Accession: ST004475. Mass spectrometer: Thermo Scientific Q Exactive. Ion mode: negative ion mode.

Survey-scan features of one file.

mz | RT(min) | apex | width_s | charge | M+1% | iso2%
124.984 | 6.29 | 1.6e5 | 9 | - | - | -
116.035 | 6.29 | 1.0e5 | 27 | - | - | -
161.884 | 6.29 | 9.9e4 | 17 | - | - | -
352.945 | 6.29 | 5.0e4 | 20 | - | - | -
119.077 | 6.29 | 4.8e4 | 43 | - | - | -
136.862 | 6.30 | 2.4e5 | 7 | - | - | -
188.056 | 6.30 | 7.0e4 | 13 | - | - | -
164.984 | 6.30 | 5.1e4 | 9 | - | - | -
118.994 | 6.30 | 4.9e4 | 9 | - | - | -
94.965 | 6.30 | 3.7e4 | 22 | - | - | -
219.007 | 6.31 | 4.2e4 | 23 | - | - | -
85.004 | 6.31 | 3.4e4 | 13 | - | - | -
161.082 | 6.32 | 7.0e4 | 16 | - | - | -
200.023 | 6.32 | 4.1e4 | 12 | - | - | -
236.971 | 6.33 | 2.0e5 | 28 | - | - | -
89.941 | 6.33 | 4.9e4 | 21 | - | - | -
172.958 | 6.33 | 3.9e4 | 18 | - | - | -
157.942 | 6.33 | 3.3e4 | 19 | - | - | -
168.013 | 6.34 | 1.3e5 | 15 | - | - | -
167.016 | 6.34 | 5.5e4 | 16 | - | - | -
128.045 | 6.35 | 8.3e4 | 55 | - | - | -
141.894 | 6.35 | 7.9e4 | 17 | - | - | -
120.017 | 6.35 | 3.3e4 | 3 | - | - | -
99.009 | 6.36 | 1.5e5 | 12 | - | - | -
177.077 | 6.36 | 1.1e5 | 15 | - | - | -
232.975 | 6.36 | 7.4e4 | 24 | - | - | -
220.996 | 6.36 | 7.2e4 | 19 | - | - | -
135.030 | 6.36 | 6.4e4 | 12 | - | - | -
165.040 | 6.36 | 5.1e4 | 30 | - | - | -
158.082 | 6.36 | 4.2e4 | 10 | - | - | -
142.075 | 6.36 | 3.6e4 | 6 | - | - | -
235.979 | 6.36 | 3.5e4 | 19 | - | - | -
166.995 | 6.36 | 3.5e4 | 9 | - | - | -
143.046 | 6.37 | 1.4e5 | 11 | - | - | -
203.023 | 6.37 | 6.8e4 | 24 | - | - | -
331.050 | 6.37 | 6.4e4 | 13 | - | - | -
309.068 | 6.38 | 1.1e5 | 17 | - | - | -
164.035 | 6.38 | 4.2e4 | 31 | - | - | -
124.040 | 6.38 | 3.5e4 | 31 | - | - | -
156.912 | 6.39 | 3.4e5 | 23 | - | - | -
123.858 | 6.39 | 1.5e5 | 11 | - | - | -
125.855 | 6.39 | 1.2e5 | 11 | - | - | -
132.917 | 6.39 | 7.2e4 | 12 | - | - | -
116.044 | 6.39 | 6.3e4 | 185 | - | - | -
291.145 | 6.39 | 5.5e4 | 20 | - | - | -
256.995 | 6.39 | 4.3e4 | 21 | - | - | -
146.054 | 6.39 | 3.9e4 | 13 | - | - | -
125.043 | 6.39 | 3.3e4 | 17 | - | - | -
103.040 | 6.40 | 2.6e5 | 120 | - | - | -
143.915 | 6.40 | 1.8e5 | 18 | - | - | -
141.895 | 6.40 | 9.7e4 | 21 | - | - | -
238.877 | 6.41 | 3.1e5 | 71 | - | - | -
112.923 | 6.41 | 1.3e5 | 22 | - | - | -
114.921 | 6.41 | 7.2e4 | 21 | - | - | -
217.108 | 6.41 | 5.3e4 | 13 | - | - | -
114.920 | 6.41 | 4.9e4 | 19 | - | - | -
191.020 | 6.41 | 3.7e4 | 17 | - | - | -
83.050 | 6.41 | 3.4e4 | 10 | - | - | -
163.061 | 6.41 | 3.3e4 | 12 | - | - | -
179.919 | 6.42 | 2.0e5 | 23 | - | - | -
249.047 | 6.42 | 1.0e5 | 16 | - | - | -
202.026 | 6.42 | 7.8e4 | 22 | - | - | -
134.816 | 6.42 | 7.3e4 | 6 | - | - | -
231.087 | 6.42 | 6.7e4 | 68 | - | - | -
132.820 | 6.42 | 6.4e4 | 6 | - | - | -
235.974 | 6.42 | 4.8e4 | 23 | - | - | -
149.045 | 6.42 | 4.5e4 | 16 | - | - | -
110.025 | 6.42 | 4.4e4 | 18 | - | - | -
125.036 | 6.42 | 4.2e4 | 23 | - | - | -
112.999 | 6.42 | 4.2e4 | 36 | - | - | -
153.031 | 6.42 | 3.4e4 | 26 | - | - | -
111.009 | 6.42 | 3.4e4 | 90 | - | - | -
229.108 | 6.42 | 3.3e4 | 8 | - | - | -
273.008 | 6.42 | 3.3e4 | 18 | - | - | -
230.039 | 6.43 | 2.0e5 | 22 | - | - | -
134.915 | 6.43 | 8.7e4 | 9 | - | - | -
132.917 | 6.43 | 8.3e4 | 9 | - | - | -
203.092 | 6.43 | 6.7e4 | 18 | - | - | -
146.059 | 6.43 | 6.3e4 | 14 | - | - | -
313.113 | 6.43 | 5.0e4 | 7 | - | - | -
187.953 | 6.43 | 4.7e4 | 25 | - | - | -
135.929 | 6.43 | 4.7e4 | 23 | - | - | -
101.072 | 6.43 | 4.6e4 | 16 | - | - | -
196.073 | 6.43 | 4.0e4 | 31 | - | - | -
148.004 | 6.43 | 3.6e4 | 45 | - | - | -
115.940 | 6.43 | 3.6e4 | 129 | - | - | -
160.061 | 6.43 | 3.3e4 | 13 | - | - | -
174.992 | 6.44 | 2.3e5 | 24 | - | - | -
259.119 | 6.44 | 1.2e5 | 56 | - | - | -
147.066 | 6.44 | 9.6e4 | 17 | - | - | -
167.044 | 6.44 | 8.3e4 | 19 | - | - | -
143.892 | 6.44 | 5.4e4 | 19 | - | - | -
191.092 | 6.44 | 5.0e4 | 13 | - | - | -
166.908 | 6.44 | 4.5e4 | 13 | - | - | -
273.886 | 6.44 | 3.5e4 | 10 | - | - | -
157.872 | 6.45 | 3.8e5 | 15 | - | - | -
247.843 | 6.45 | 3.7e5 | 14 | 1 | 11 | 38
236.879 | 6.45 | 3.3e5 | 73 | - | - | -
138.860 | 6.45 | 3.0e5 | 15 | - | - | -
184.919 | 6.45 | 2.7e5 | 12 | - | - | -
139.897 | 6.45 | 2.4e5 | 25 | - | - | -
271.888 | 6.45 | 1.6e5 | 11 | - | - | -
158.911 | 6.45 | 1.4e5 | 21 | - | - | -
215.092 | 6.45 | 1.1e5 | 54 | - | - | -
181.917 | 6.45 | 1.0e5 | 19 | - | - | -
203.930 | 6.45 | 9.3e4 | 15 | - | - | -
204.968 | 6.45 | 7.7e4 | 16 | - | - | -
160.907 | 6.45 | 6.1e4 | 17 | - | - | -
245.103 | 6.45 | 5.1e4 | 103 | - | - | -
206.966 | 6.45 | 4.5e4 | 17 | - | - | -
248.973 | 6.45 | 4.3e4 | 72 | - | - | -
228.979 | 6.45 | 4.2e4 | 15 | - | - | -
205.928 | 6.45 | 4.1e4 | 12 | - | - | -
102.020 | 6.45 | 4.1e4 | 16 | - | - | -
125.097 | 6.45 | 3.5e4 | 85 | - | - | -
97.041 | 6.45 | 3.4e4 | 28 | - | - | -
144.029 | 6.45 | 3.3e4 | 25 | - | - | -
116.072 | 6.46 | 3.5e5 | 113 | 1 | 7 | -
99.926 | 6.46 | 2.3e5 | 19 | - | - | -
159.066 | 6.46 | 2.3e5 | 53 | - | - | -
157.871 | 6.46 | 1.9e5 | 16 | - | - | -
123.858 | 6.46 | 1.8e5 | 6 | - | - | -
269.889 | 6.46 | 1.7e5 | 11 | - | - | -
159.869 | 6.46 | 1.6e5 | 13 | - | - | -
125.855 | 6.46 | 1.4e5 | 6 | - | - | -
175.061 | 6.46 | 1.2e5 | 90 | - | - | -
154.942 | 6.46 | 8.7e4 | 36 | - | - | -
158.909 | 6.46 | 8.6e4 | 21 | - | - | -
145.006 | 6.46 | 8.1e4 | 10 | - | - | -
240.875 | 6.46 | 7.7e4 | 15 | - | - | -
289.039 | 6.46 | 4.8e4 | 17 | - | - | -
156.940 | 6.46 | 4.0e4 | 25 | - | - | -
178.944 | 6.46 | 4.0e4 | 13 | - | - | -
272.086 | 6.46 | 3.8e4 | 15 | - | - | -
275.150 | 6.46 | 3.4e4 | 7 | - | - | -
118.993 | 6.47 | 5.6e4 | 32 | - | - | -
169.051 | 6.47 | 3.6e4 | 84 | - | - | -
163.908 | 6.48 | 8.5e4 | 8 | - | - | -
227.794 | 6.48 | 4.8e4 | 8 | - | - | -
212.093 | 6.48 | 3.7e4 | 16 | - | - | -
140.993 | 6.49 | 3.8e4 | 8 | - | - | -
164.928 | 6.50 | 4.6e4 | 14 | - | - | -
137.905 | 6.50 | 1.6e5 | 14 | - | - | -
124.007 | 6.50 | 8.2e4 | 6 | - | - | -
201.113 | 6.50 | 7.4e4 | 9 | - | - | -
152.986 | 6.50 | 6.2e4 | 8 | - | - | -
139.902 | 6.50 | 4.0e4 | 17 | - | - | -
183.898 | 6.51 | 1.2e5 | 12 | - | - | -
204.970 | 6.51 | 1.1e5 | 15 | - | - | -
228.932 | 6.51 | 5.5e4 | 59 | - | - | -
185.896 | 6.51 | 3.6e4 | 4 | - | - | -
144.975 | 6.51 | 3.3e4 | 39 | - | - | -
139.904 | 6.52 | 6.1e4 | 12 | - | - | -
128.939 | 6.53 | 1.0e5 | 63 | - | - | -
105.039 | 6.53 | 7.6e4 | 9 | - | - | -
166.996 | 6.53 | 7.6e4 | 4 | - | - | -
181.014 | 6.53 | 6.7e4 | 9 | - | - | -
162.960 | 6.53 | 6.3e4 | 60 | - | - | -
174.932 | 6.53 | 5.8e4 | 32 | - | - | -
202.072 | 6.55 | 4.7e4 | 7 | - | - | -
227.937 | 6.56 | 2.4e5 | 6 | - | - | -
100.040 | 6.56 | 3.8e4 | 11 | - | - | -
144.030 | 6.57 | 6.5e4 | 8 | - | - | -
248.999 | 6.57 | 4.3e4 | 7 | - | - | -
182.921 | 6.58 | 2.0e5 | 4 | - | - | -
130.938 | 6.58 | 4.7e4 | 34 | - | - | -
140.036 | 6.59 | 1.2e5 | 6 | - | - | -
96.046 | 6.59 | 8.6e4 | 5 | - | - | -
201.077 | 6.59 | 8.6e4 | 81 | - | - | -
184.025 | 6.59 | 7.4e4 | 5 | - | - | -
94.030 | 6.59 | 7.4e4 | 11 | - | - | -
217.108 | 6.59 | 5.0e4 | 39 | - | - | -
122.025 | 6.59 | 3.8e4 | 5 | - | - | -
189.013 | 6.60 | 1.7e5 | 21 | - | - | -
166.996 | 6.60 | 1.1e5 | 5 | - | - | -
83.049 | 6.60 | 5.5e4 | 43 | - | - | -
231.060 | 6.60 | 3.6e4 | 13 | - | - | -
141.071 | 6.61 | 3.8e5 | 6 | - | - | -
140.964 | 6.61 | 3.6e5 | 4 | - | - | -
186.038 | 6.61 | 2.2e5 | 21 | - | - | -
182.009 | 6.61 | 5.9e4 | 7 | - | - | -
105.019 | 6.61 | 5.0e4 | 22 | - | - | -
229.108 | 6.61 | 3.5e4 | 20 | - | - | -
208.020 | 6.63 | 3.7e4 | 32 | - | - | -
187.097 | 6.64 | 2.0e5 | 14 | 1 | 14 | -
182.921 | 6.64 | 1.8e5 | 4 | - | - | -
125.946 | 6.64 | 7.2e4 | 6 | - | - | -
173.082 | 6.65 | 8.7e4 | 37 | - | - | -
106.041 | 6.70 | 9.0e4 | 5 | - | - | -
123.858 | 6.71 | 1.3e5 | 8 | - | - | -
398.120 | 6.71 | 7.7e4 | 15 | - | - | -
86.025 | 6.71 | 7.4e4 | 15 | - | - | -
118.993 | 6.71 | 3.6e4 | 15 | - | - | -
71.014 | 6.72 | 2.8e5 | 8 | - | - | -
243.083 | 6.72 | 6.3e4 | 14 | - | - | -
254.034 | 6.72 | 4.0e4 | 5 | - | - | -
187.108 | 6.72 | 3.4e4 | 8 | - | - | -
348.087 | 6.73 | 5.5e4 | 7 | - | - | -
165.019 | 6.74 | 3.9e5 | 20 | 1 | 10 | -
125.945 | 6.75 | 1.2e5 | 10 | - | - | -
123.946 | 6.76 | 1.5e5 | 8 | - | - | -
159.030 | 6.76 | 3.8e4 | 67 | - | - | -
160.935 | 6.77 | 1.4e5 | 25 | - | - | -
159.939 | 6.77 | 4.6e4 | 21 | - | - | -
171.006 | 6.77 | 3.7e4 | 18 | - | - | -
105.955 | 6.78 | 3.2e5 | 13 | - | - | -
182.921 | 6.78 | 1.9e5 | 8 | - | - | -
187.061 | 6.78 | 9.2e4 | 50 | - | - | -
206.942 | 6.78 | 4.9e4 | 131 | - | - | -
105.961 | 6.79 | 5.5e4 | 118 | - | - | -
132.966 | 6.80 | 1.1e5 | 14 | - | - | -
219.087 | 6.80 | 5.6e4 | 48 | - | - | -
141.035 | 6.80 | 3.7e4 | 18 | - | - | -
288.120 | 6.81 | 3.4e4 | 14 | - | - | -
133.063 | 6.82 | 1.1e5 | 14 | - | - | -
132.965 | 6.83 | 1.2e5 | 11 | - | - | -
135.019 | 6.83 | 1.0e5 | 18 | - | - | -
148.991 | 6.84 | 3.4e4 | 8 | - | - | -
256.091 | 6.85 | 4.0e4 | 17 | - | - | -
123.858 | 6.86 | 1.5e5 | 2 | - | - | -
125.854 | 6.86 | 1.2e5 | 10 | - | - | -
182.921 | 6.87 | 2.3e5 | 5 | - | - | -
186.104 | 6.88 | 1.8e5 | 384 | - | - | -
103.025 | 6.88 | 4.7e4 | 82 | - | - | -
181.135 | 6.88 | 4.5e4 | 128 | - | - | -
133.064 | 6.89 | 1.2e5 | 15 | - | - | -
187.109 | 6.89 | 6.4e4 | 9 | - | - | -
154.942 | 6.89 | 5.2e4 | 13 | - | - | -
355.056 | 6.89 | 3.4e4 | 8 | - | - | -
207.081 | 6.90 | 7.7e4 | 9 | - | - | -
146.102 | 6.90 | 4.9e4 | 19 | - | - | -
132.819 | 6.91 | 4.7e4 | 11 | - | - | -
83.001 | 6.91 | 4.6e4 | 16 | - | - | -
145.990 | 6.91 | 4.6e4 | 11 | - | - | -
273.053 | 6.92 | 1.5e5 | 7 | - | - | -
187.109 | 6.92 | 5.1e4 | 5 | - | - | -
217.072 | 6.93 | 4.8e4 | 20 | - | - | -
165.050 | 6.93 | 4.7e4 | 87 | - | - | -
189.077 | 6.94 | 5.5e4 | 65 | - | - | -
122.976 | 6.94 | 3.4e4 | 9 | - | - | -
123.858 | 6.97 | 1.5e5 | 15 | - | - | -
125.855 | 6.97 | 1.2e5 | 15 | - | - | -
105.955 | 6.98 | 3.2e5 | 19 | - | - | -
239.854 | 6.98 | 3.3e4 | 60 | - | - | -
123.946 | 7.00 | 1.7e5 | 9 | - | - | -
125.945 | 7.00 | 1.3e5 | 9 | - | - | -
152.002 | 7.00 | 6.3e4 | 13 | - | - | -
132.917 | 7.00 | 5.5e4 | 23 | - | - | -
119.077 | 7.00 | 3.9e4 | 17 | - | - | -
161.884 | 7.01 | 4.3e4 | 32 | - | - | -
180.812 | 7.01 | 4.2e4 | 47 | - | - | -
152.919 | 7.02 | 1.2e5 | 69 | - | - | -
159.887 | 7.03 | 1.7e5 | 47 | - | - | -
296.052 | 7.03 | 1.1e5 | 17 | - | - | -
318.033 | 7.03 | 3.5e4 | 13 | - | - | -
124.899 | 7.04 | 6.6e4 | 48 | - | - | -
83.001 | 7.04 | 5.2e4 | 56 | - | - | -
140.964 | 7.05 | 3.9e5 | 7 | - | - | -
141.070 | 7.05 | 1.1e5 | 2 | - | - | -
119.976 | 7.05 | 8.3e4 | 19 | - | - | -
185.896 | 7.05 | 3.4e4 | 25 | - | - | -
320.092 | 7.06 | 2.0e5 | 10 | - | - | -
122.025 | 7.06 | 4.8e4 | 9 | - | - | -
150.921 | 7.07 | 2.4e5 | 133 | - | - | -
347.103 | 7.07 | 1.3e5 | 12 | - | - | -
144.067 | 7.07 | 1.1e5 | 8 | - | - | -
205.072 | 7.07 | 1.0e5 | 50 | - | - | -
117.060 | 7.07 | 4.4e4 | 9 | - | - | -
170.046 | 7.07 | 4.1e4 | 8 | - | - | -
154.942 | 7.07 | 3.9e4 | 4 | - | - | -
205.867 | 7.07 | 3.6e4 | 77 | - | - | -
251.838 | 7.07 | 3.3e4 | 38 | - | - | -
122.033 | 7.08 | 2.1e5 | 145 | - | - | -
176.817 | 7.08 | 1.1e5 | 51 | - | - | -
141.070 | 7.09 | 3.0e5 | 4 | - | - | -
250.818 | 7.10 | 7.3e4 | 44 | - | - | -
104.021 | 7.11 | 3.1e5 | 128 | - | - | -
123.858 | 7.11 | 1.6e5 | 4 | - | - | -
125.854 | 7.11 | 1.3e5 | 4 | - | - | -
180.813 | 7.11 | 3.6e4 | 39 | - | - | -
404.105 | 7.12 | 5.8e4 | 17 | - | - | -
483.133 | 7.12 | 4.3e4 | 19 | - | - | -
154.942 | 7.12 | 4.2e4 | 6 | - | - | -
139.077 | 7.12 | 3.3e4 | 47 | - | - | -
341.109 | 7.16 | 2.5e5 | 18 | - | - | -
134.916 | 7.16 | 5.7e4 | 8 | - | - | -
133.064 | 7.16 | 5.3e4 | 7 | - | - | -
132.917 | 7.16 | 5.1e4 | 8 | - | - | -
119.077 | 7.16 | 4.0e4 | 8 | - | - | -
123.946 | 7.17 | 1.6e5 | 7 | - | - | -
125.945 | 7.17 | 1.2e5 | 8 | - | - | -
146.102 | 7.17 | 4.3e4 | 8 | - | - | -
143.035 | 7.18 | 5.1e4 | 99 | - | - | -
105.955 | 7.20 | 3.1e5 | 21 | - | - | -
193.035 | 7.20 | 2.2e5 | 13 | - | - | -
99.009 | 7.20 | 2.1e5 | 11 | - | - | -
141.035 | 7.20 | 3.9e4 | 10 | - | - | -
154.942 | 7.20 | 3.7e4 | 12 | - | - | -
212.093 | 7.22 | 9.2e4 | 7 | - | - | -
134.815 | 7.22 | 5.8e4 | 18 | - | - | -
312.731 | 7.22 | 4.0e4 | 34 | - | - | -
118.993 | 7.22 | 3.9e4 | 63 | - | - | -
315.734 | 7.22 | 3.6e4 | 37 | - | - | -
129.019 | 7.23 | 3.6e5 | 50 | 1 | 6 | -
123.858 | 7.23 | 1.7e5 | 6 | - | - | -
125.854 | 7.23 | 1.3e5 | 6 | - | - | -
240.081 | 7.23 | 7.0e4 | 16 | - | - | -
178.815 | 7.24 | 1.5e5 | 50 | - | - | -
248.819 | 7.24 | 7.4e4 | 41 | - | - | -
161.885 | 7.24 | 5.9e4 | 43 | - | - | -
242.052 | 7.24 | 4.8e4 | 15 | - | - | -
784.149 | 7.24 | 3.6e4 | 11 | - | - | -
161.045 | 7.25 | 3.7e5 | 48 | - | - | -
123.858 | 7.26 | 1.4e5 | 4 | - | - | -
125.855 | 7.26 | 1.1e5 | 4 | - | - | -
141.070 | 7.27 | 3.6e5 | 11 | 1 | 5 | -
249.840 | 7.29 | 1.5e5 | 43 | - | - | -
141.071 | 7.30 | 3.8e5 | 4 | 1 | 5 | -
123.946 | 7.30 | 1.7e5 | 10 | - | - | -
125.945 | 7.30 | 1.3e5 | 11 | - | - | -
134.916 | 7.30 | 5.5e4 | 13 | - | - | -
132.917 | 7.30 | 5.2e4 | 16 | - | - | -
83.049 | 7.30 | 4.6e4 | 15 | - | - | -
119.077 | 7.30 | 4.0e4 | 27 | - | - | -
317.160 | 7.31 | 3.7e4 | 55 | - | - | -
227.794 | 7.32 | 1.6e5 | 40 | - | - | -
165.038 | 7.32 | 1.6e5 | 116 | - | - | -
218.828 | 7.32 | 4.5e4 | 93 | - | - | -
226.801 | 7.33 | 2.3e5 | 51 | - | - | -
244.807 | 7.33 | 3.9e4 | 48 | - | - | -
141.036 | 7.33 | 3.3e4 | 10 | - | - | -
159.869 | 7.35 | 1.5e5 | 53 | - | - | -
134.815 | 7.35 | 5.1e4 | 11 | - | - | -
178.880 | 7.35 | 4.0e4 | 35 | - | - | -
242.176 | 7.36 | 7.2e4 | 141 | - | - | -
208.020 | 7.36 | 4.6e4 | 23 | - | - | -
354.844 | 7.36 | 3.5e4 | 17 | - | - | -
182.921 | 7.37 | 2.6e5 | 34 | - | - | -
352.846 | 7.37 | 3.3e4 | 14 | - | - | -
122.025 | 7.38 | 1.1e5 | 12 | - | - | -
123.989 | 7.38 | 8.1e4 | 87 | - | - | -
203.869 | 7.38 | 4.5e4 | 80 | - | - | -
140.963 | 7.39 | 3.7e5 | 6 | - | - | -
123.858 | 7.39 | 1.7e5 | 9 | - | - | -
125.854 | 7.39 | 1.3e5 | 9 | - | - | -
180.957 | 7.39 | 8.8e4 | 41 | - | - | -
182.955 | 7.39 | 4.1e4 | 41 | - | - | -
154.942 | 7.40 | 3.5e4 | 4 | - | - | -
246.805 | 7.43 | 3.9e4 | 38 | - | - | -
216.830 | 7.44 | 1.5e5 | 143 | - | - | -
156.998 | 7.44 | 5.8e4 | 98 | - | - | -
355.995 | 7.44 | 4.7e4 | 24 | - | - | -
182.922 | 7.45 | 1.5e5 | 5 | - | - | -
125.946 | 7.45 | 1.2e5 | 19 | - | - | -
288.120 | 7.45 | 1.1e5 | 11 | - | - | -
134.916 | 7.45 | 4.3e4 | 6 | - | - | -
244.014 | 7.45 | 4.0e4 | 17 | - | - | -
132.918 | 7.45 | 3.6e4 | 14 | - | - | -
119.077 | 7.45 | 3.4e4 | 18 | - | - | -
250.031 | 7.46 | 3.4e5 | 22 | 1 | 8 | -
166.014 | 7.46 | 2.4e5 | 27 | - | - | -
228.799 | 7.46 | 7.1e4 | 48 | - | - | -
273.992 | 7.46 | 6.2e4 | 27 | - | - | -
97.994 | 7.47 | 9.3e4 | 9 | - | - | -
83.001 | 7.47 | 4.5e4 | 9 | - | - | -
182.009 | 7.47 | 4.4e4 | 18 | - | - | -
313.985 | 7.47 | 3.5e4 | 25 | - | - | -
102.023 | 7.47 | 3.3e4 | 14 | - | - | -
337.063 | 7.48 | 2.2e5 | 9 | 1 | 14 | -
141.071 | 7.49 | 3.7e5 | 8 | 1 | 4 | -
136.862 | 7.49 | 1.7e5 | 12 | - | - | -
124.905 | 7.49 | 1.7e5 | 195 | - | - | -
125.855 | 7.49 | 1.2e5 | 8 | - | - | -
144.030 | 7.49 | 4.8e4 | 10 | - | - | -
266.005 | 7.49 | 4.0e4 | 23 | - | - | -
550.061 | 7.49 | 3.3e4 | 6 | - | - | -
315.081 | 7.50 | 2.6e5 | 8 | 1 | 16 | -
359.045 | 7.50 | 1.8e5 | 11 | - | - | -
332.034 | 7.50 | 5.8e4 | 27 | - | - | -
100.040 | 7.50 | 3.6e4 | 20 | - | - | -
528.079 | 7.50 | 3.6e4 | 7 | - | - | -
209.041 | 7.50 | 3.4e4 | 8 | - | - | -
228.049 | 7.51 | 3.8e5 | 13 | 1 | 7 | -
231.023 | 7.51 | 2.9e5 | 10 | - | - | -
147.043 | 7.51 | 7.1e4 | 12 | - | - | -
366.990 | 7.51 | 5.0e4 | 28 | - | - | -
261.987 | 7.51 | 4.6e4 | 8 | - | - | -
253.005 | 7.51 | 4.2e4 | 24 | - | - | -
123.859 | 7.52 | 1.4e5 | 12 | - | - | -
168.013 | 7.52 | 4.2e4 | 90 | - | - | -
206.058 | 7.52 | 3.7e4 | 11 | - | - | -
247.119 | 7.52 | 3.3e4 | 84 | - | - | -
290.023 | 7.53 | 6.4e4 | 27 | - | - | -
83.049 | 7.53 | 4.6e4 | 12 | - | - | -
164.042 | 7.54 | 7.5e4 | 109 | - | - | -
413.123 | 7.54 | 4.9e4 | 10 | - | - | -
141.070 | 7.55 | 3.6e5 | 3 | - | - | -
136.024 | 7.55 | 4.2e4 | 8 | - | - | -
497.093 | 7.57 | 4.1e4 | 10 | - | - | -
519.075 | 7.57 | 3.4e4 | 9 | - | - | -
